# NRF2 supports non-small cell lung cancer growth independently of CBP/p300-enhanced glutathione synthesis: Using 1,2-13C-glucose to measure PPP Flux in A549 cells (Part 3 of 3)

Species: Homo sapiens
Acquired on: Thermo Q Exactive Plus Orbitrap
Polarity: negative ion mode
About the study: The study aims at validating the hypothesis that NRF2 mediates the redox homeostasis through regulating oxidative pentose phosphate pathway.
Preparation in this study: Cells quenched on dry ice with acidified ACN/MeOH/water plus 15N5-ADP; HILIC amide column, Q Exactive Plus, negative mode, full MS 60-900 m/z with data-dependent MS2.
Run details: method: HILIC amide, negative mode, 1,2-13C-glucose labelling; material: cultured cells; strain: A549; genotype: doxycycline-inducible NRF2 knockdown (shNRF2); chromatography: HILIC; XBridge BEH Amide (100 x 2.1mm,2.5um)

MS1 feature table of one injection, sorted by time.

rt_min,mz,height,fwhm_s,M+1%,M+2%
3.38,212.979,2.9e6,10,-,-
3.38,114.935,2.3e6,4,-,-
3.38,146.965,6.9e5,1,-,-
3.39,83.024,3.5e5,10,-,-
3.39,174.001,2.0e6,5,-,-
3.39,65.013,1.1e6,7,-,-
3.39,176.008,1.0e6,5,-,-
3.39,103.039,4.0e5,4,-,-
3.40,147.044,1.3e6,1,-,-
3.40,103.002,1.3e6,1,-,-
3.40,127.896,6.0e5,6,-,-
3.41,125.899,1.3e6,2,-,-
3.41,130.086,1.1e6,1,-,-
3.41,91.058,7.6e5,3,-,-
3.41,222.030,6.8e5,3,-,-
3.41,249.049,3.3e5,3,-,-
3.41,243.062,6.0e5,4,15,-
3.42,232.059,2.1e6,3,10,-
3.42,127.025,6.0e5,2,-,-
3.42,246.075,3.8e5,3,-,-
3.42,357.068,3.3e5,4,-,-
3.42,276.085,2.7e6,3,14,-
3.42,125.899,1.2e6,2,-,-
3.42,91.002,1.0e6,2,-,-
3.42,346.142,6.8e5,3,-,-
3.42,243.099,5.5e5,3,28,26
3.42,153.067,4.1e5,3,-,-
3.43,278.092,1.4e6,3,14,-
3.43,151.060,1.0e6,3,-,-
3.43,271.070,6.4e5,3,-,-
3.43,241.093,6.3e5,3,-,-
3.43,344.135,4.7e5,3,-,-
3.43,307.047,4.3e5,6,-,-
3.43,315.096,3.7e5,3,-,-
3.44,146.982,2.3e6,5,7,-
3.44,188.045,8.3e5,7,-,-
3.44,173.033,3.9e5,5,-,-
3.44,309.054,3.7e5,5,-,-
3.45,148.989,1.5e6,8,-,-
3.45,144.066,9.0e5,4,-,-
